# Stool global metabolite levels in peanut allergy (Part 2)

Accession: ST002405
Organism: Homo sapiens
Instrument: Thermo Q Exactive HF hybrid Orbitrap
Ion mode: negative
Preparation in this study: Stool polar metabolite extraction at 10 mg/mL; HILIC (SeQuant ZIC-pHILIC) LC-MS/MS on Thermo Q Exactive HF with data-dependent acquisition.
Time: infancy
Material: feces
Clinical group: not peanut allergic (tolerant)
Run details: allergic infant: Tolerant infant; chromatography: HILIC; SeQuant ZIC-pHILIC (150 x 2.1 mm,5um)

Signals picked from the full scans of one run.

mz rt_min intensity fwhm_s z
159.0295 9.80 4.8e4 10 -
228.0622 9.80 4.3e4 18 -
236.0773 9.82 8.0e4 17 -
181.0502 9.82 7.7e4 23 -
129.0549 9.82 7.6e4 46 -
117.0743 9.82 6.7e4 21 -
250.0178 9.82 5.1e4 23 -
119.0342 9.82 4.7e4 23 -
165.5442 9.82 4.6e4 6 -
164.5375 9.82 4.6e4 6 -
117.0548 9.82 4.4e4 21 -
292.1035 9.82 4.2e4 14 -
75.0076 9.84 7.2e4 10 -
91.0388 9.84 6.2e4 22 -
258.1822 9.84 6.0e4 23 -
105.9351 9.84 4.0e4 17 -
315.2036 9.84 3.9e4 28 -
114.9354 9.84 3.5e4 22 -
253.0926 9.87 9.2e4 27 -
147.0293 9.87 6.3e4 22 -
131.0705 9.87 5.6e4 24 -
98.0237 9.87 4.2e4 26 -
163.0244 9.90 1.8e5 18 -
101.0233 9.90 7.5e4 21 -
144.0296 9.90 5.8e4 12 -
123.9011 9.90 5.7e4 11 -
131.0341 9.90 5.5e4 13 -
237.0402 9.90 5.5e4 15 -
166.9568 9.90 5.4e4 32 -
74.9925 9.90 5.2e4 11 -
103.9979 9.90 5.2e4 20 -
74.9896 9.90 4.9e4 32 -
459.1356 9.90 4.6e4 19 -
122.9666 9.90 4.2e4 15 -
339.0738 9.92 2.2e5 11 1
135.0570 9.92 1.1e5 13 -
357.1037 9.92 9.2e4 13 -
85.0284 9.92 8.5e4 35 -
187.0218 9.92 7.2e4 14 -
249.0226 9.92 6.0e4 14 -
259.1185 9.92 6.0e4 17 -
92.0207 9.92 5.6e4 22 -
387.2248 9.92 4.5e4 21 -
174.9855 9.92 4.2e4 29 -
96.9751 9.92 3.9e4 7 -
387.1145 9.92 3.8e4 10 -
178.0540 9.92 3.8e4 6 -
301.0776 9.94 1.2e5 13 -
175.0243 9.94 8.7e4 26 -
148.0432 9.94 8.5e4 18 -
91.0390 9.94 6.9e4 15 -
338.0775 9.94 5.9e4 9 -
222.0979 9.94 5.6e4 17 -
227.0405 9.94 5.2e4 14 -
325.1137 9.94 4.0e4 19 -
308.0667 9.94 3.5e4 8 -
309.0635 9.96 1.2e5 11 -
375.1144 9.96 1.2e5 17 -
135.0009 9.96 1.1e5 14 -
135.0581 9.96 9.9e4 10 -
171.1385 9.96 9.3e4 97 -
323.0596 9.96 7.8e4 13 -
345.1035 9.96 6.9e4 18 -
203.0920 9.96 6.3e4 12 -
373.2089 9.96 4.9e4 25 -
90.0268 9.96 4.5e4 29 -
201.0398 9.96 4.2e4 10 -
134.9603 9.96 3.4e4 31 -
121.0287 9.99 1.9e5 29 -
201.0876 9.99 1.2e5 17 -
171.0655 9.99 1.0e5 25 -
238.0467 9.99 9.5e4 12 -
337.0775 9.99 6.9e4 31 -
151.0606 9.99 6.7e4 9 -
87.0078 9.99 5.2e4 29 -
117.0185 9.99 4.5e4 34 -
166.0338 9.99 4.4e4 11 -
323.0789 9.99 3.5e4 18 -
331.1774 9.99 3.5e4 14 -
204.0298 10.01 7.6e4 17 -
373.0985 10.01 6.6e4 12 -
305.1229 10.01 5.6e4 11 -
248.0209 10.01 5.2e4 11 -
75.0077 10.01 4.8e4 11 -
103.9980 10.01 4.1e4 12 -
501.1463 10.01 3.5e4 23 -
227.2013 10.01 3.5e4 34 -
115.0756 10.03 1.2e5 71 -
143.0456 10.03 3.5e4 14 -
111.0191 10.05 1.4e5 12 -
123.9013 10.05 1.1e5 12 -
202.0828 10.05 6.0e4 20 -
96.9764 10.05 5.3e4 20 -
113.0236 10.05 5.1e4 27 -
94.9627 10.05 4.6e4 36 -
131.0899 10.05 4.5e4 13 -
346.1617 10.05 4.5e4 18 -
89.0080 10.05 4.3e4 13 -
127.0756 10.08 1.1e5 18 -
429.1249 10.08 9.3e4 23 1
